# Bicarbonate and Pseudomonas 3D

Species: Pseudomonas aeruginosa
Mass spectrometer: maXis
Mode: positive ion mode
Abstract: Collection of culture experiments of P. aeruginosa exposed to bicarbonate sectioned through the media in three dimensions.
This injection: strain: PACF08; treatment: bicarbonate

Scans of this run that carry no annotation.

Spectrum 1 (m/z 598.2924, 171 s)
513.2406;999 513.7441;522 428.2007;491 428.6994;374 492.2039;162 344.6585;152 456.4304;152 130.0940;144 239.1749;138 379.6773;135 171.0913;129 514.2353;123 431.2481;119 528.2619;119 429.4338;117 489.5923;117 548.1036;117 229.0927;115 268.1265;115 461.9549;115 541.2980;115 211.1105;113 470.0304;113 301.1352;111 357.1956;111 405.1304;111 110.0695;109 472.2567;109 492.9715;109 500.9387;109 454.9367;107 527.1979;107 415.1215;105 429.7139;105 203.0445;103 228.0950;103

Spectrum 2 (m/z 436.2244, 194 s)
86.0989;999 300.1562;765 200.1094;660 351.1688;612 338.9255;588 242.0979;572 169.1049;564 426.8916;548 371.1962;540 170.0264;524 244.1745;524 265.1558;524 254.1549;516 398.8055;516 228.1158;500 311.8669;500 342.2086;500 349.2531;500 231.0554;491 268.1917;483 221.0945;475 116.0695;459 311.1668;459 331.1721;459 422.2061;459 155.0803;451 336.1902;451 143.1191;443 154.0103;443 223.0881;443 263.1343;443 298.1587;443 233.1540;435 366.1316;435 430.9300;435 209.1223;427

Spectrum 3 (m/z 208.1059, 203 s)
168.0684;999 196.0651;295 183.0911;188 182.0828;122 120.0850;109 193.0807;90 84.9592;73 156.9724;73 140.0514;69 200.0561;69 192.0739;67 181.0790;65 109.0541;54 115.1421;54 116.0569;50 155.0573;47 167.0642;46 185.0673;46 141.0531;44 97.0351;42 169.0921;40 132.0557;39 188.9162;33 185.9499;31

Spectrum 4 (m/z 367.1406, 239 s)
211.0857;999 367.1398;228 212.0906;180 208.0402;107 195.0902;106 238.1029;100 351.1393;94 153.0548;90 191.1165;88 190.9379;85 321.1462;85 215.9263;84 141.0272;82 157.0123;82 212.1516;82 196.0614;81 261.1112;81 299.1345;81 135.0558;78 154.9493;78 322.1305;77 124.0866;75 193.0476;75 298.9901;75 300.8766;75 210.8748;74 279.0917;74 287.0308;74 186.9107;71 262.0458;71 158.8985;69 180.0665;69 213.1004;69 223.0824;69 203.0559;68 256.1332;68

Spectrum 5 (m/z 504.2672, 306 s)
504.2635;999 460.2768;225 442.2628;206 450.2313;197 183.9521;185 417.2544;167 486.2502;162 215.0770;158 284.2021;151 429.2483;151 362.2398;146 149.1405;137 255.0526;137 293.1313;134 410.0100;132 181.0975;130 387.0680;125 406.2313;123 163.1104;121 365.0448;121 488.3043;121 450.8714;118 468.2478;118 223.0318;114 354.2675;114 359.0237;111 378.2996;111 487.2554;109 231.1341;107 411.2184;107 237.1563;104 289.1089;104 349.0379;104 173.0987;100 398.8573;100 277.1821;95

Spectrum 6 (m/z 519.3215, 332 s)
260.1660;999 261.1673;172 260.2055;168 308.9082;141 355.2468;141 489.0562;141 207.1181;139 311.0851;128 433.0128;122 216.0491;120 369.6855;115 249.1542;111 360.1322;111 371.9592;111 434.1428;111 114.0931;109 407.1577;109 188.9191;107 454.2505;103 451.1378;101 395.1467;99 266.9208;94 184.9296;90 262.1747;90 309.0095;88 452.7901;88 323.2230;86 447.2283;86 258.8637;84 468.8464;84 495.6633;84 439.1937;82 262.0685;80 492.9851;80 264.0287;78 293.1350;78

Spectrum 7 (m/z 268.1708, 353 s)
210.0930;999 159.0706;600 145.0545;391 184.0762;362 183.0693;358 211.0960;295 172.0779;256 196.0765;216 197.0794;189 224.1128;167 75.9065;145 195.0729;145 167.0698;142 225.1116;126 181.0734;124 223.1030;124 103.9304;122 155.0730;118 170.0990;118 90.0498;116 114.9992;116 146.0807;116 74.9346;114 80.9046;114 120.0740;114 138.9856;112 160.0732;112 198.0943;110 161.0782;108 198.0536;108 214.1190;108 131.0844;106 170.0705;106 185.0835;106 199.0956;106 111.0413;104

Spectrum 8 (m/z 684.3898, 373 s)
272.2007;999 270.1841;602 273.2032;555 437.1990;219 547.4613;157 648.3017;155 307.0764;150 453.1745;150 438.1887;146 618.3250;143 572.3743;141 245.0793;139 234.0351;134 254.1359;134 364.7599;134 318.0863;132 515.5739;132 431.1488;129 290.1338;127 497.1285;125 667.3943;125 323.2368;122 271.1919;120 371.0124;120 440.0517;120 223.1386;118 270.2367;118 621.7996;118 120.0784;115 403.0843;113 448.8307;113 158.8232;108 242.1691;108 433.1405;108 507.2624;108 335.2105;106

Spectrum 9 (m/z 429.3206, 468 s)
429.3202;999 324.3242;371 325.3329;178 411.3435;137 311.3070;105 413.2849;102 325.2665;99 334.1562;99 389.2456;98 297.1678;95 173.1066;93 341.2242;88 369.2497;87 395.2215;87 186.1262;82 337.2081;82 147.0530;81 127.0669;78 291.2015;78 303.1150;78 256.0950;76 381.9038;76 312.9669;75 343.2209;73 387.8311;70 339.2369;69 191.1412;67 192.9399;67 255.0368;67 399.2585;67 163.1308;66 129.0532;64 324.1705;64 132.1174;61 147.1181;61 375.3325;59

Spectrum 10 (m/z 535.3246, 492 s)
535.3227;999 153.1267;219 255.1542;213 97.0645;165 495.4459;141 392.2394;137 173.0830;132 264.2756;130 132.1056;128 269.1223;128 173.1170;126 111.1167;124 125.1339;124 533.3726;124 255.0018;122 532.4731;122 218.1224;117 338.2198;117 404.1546;115 148.0913;109 322.2477;109 278.0995;106 349.2644;106 449.2646;106 110.1007;104 349.2272;104 387.1423;104 443.2474;104 491.3000;104 293.1959;102 335.2560;102 493.4216;102 106.0281;100 107.0478;100 301.1406;98 321.2744;98

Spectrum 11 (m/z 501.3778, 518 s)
501.3764;999 107.0890;169 273.2220;114 123.1165;103 208.9961;103 125.0939;102 383.7786;102 437.3003;102 233.0147;97 331.2630;95 254.1394;94 156.0226;92 189.0775;92 224.0663;91 339.2554;91 214.9227;89 451.3446;89 325.1807;88 459.3357;88 421.1862;86 222.1038;85 258.1350;85 328.1914;85 123.8941;83 259.0940;80 174.0390;78 211.0933;78 142.9505;77 495.5747;77 128.1606;75 286.3040;74 305.2646;74 345.1165;74 215.1909;72 334.0619;72 457.3526;72

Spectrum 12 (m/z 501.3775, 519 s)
501.3746;999 108.0891;139 121.1030;139 124.1155;131 262.1555;128 188.8071;126 333.2777;122 178.1168;120 136.0858;118 176.9541;118 305.2404;116 223.1241;114 389.2146;114 483.2579;112 301.1472;110 392.0078;110 195.0414;108 196.0894;108 435.2619;108 229.1411;106 141.1595;102 199.0566;102 439.3855;102 373.2140;97 249.0633;95 380.0884;95 391.1817;95 89.0586;91 219.1249;91 375.3213;91 377.3380;91 151.0940;89 291.1984;87 295.1464;87 363.2511;87 396.1748;87
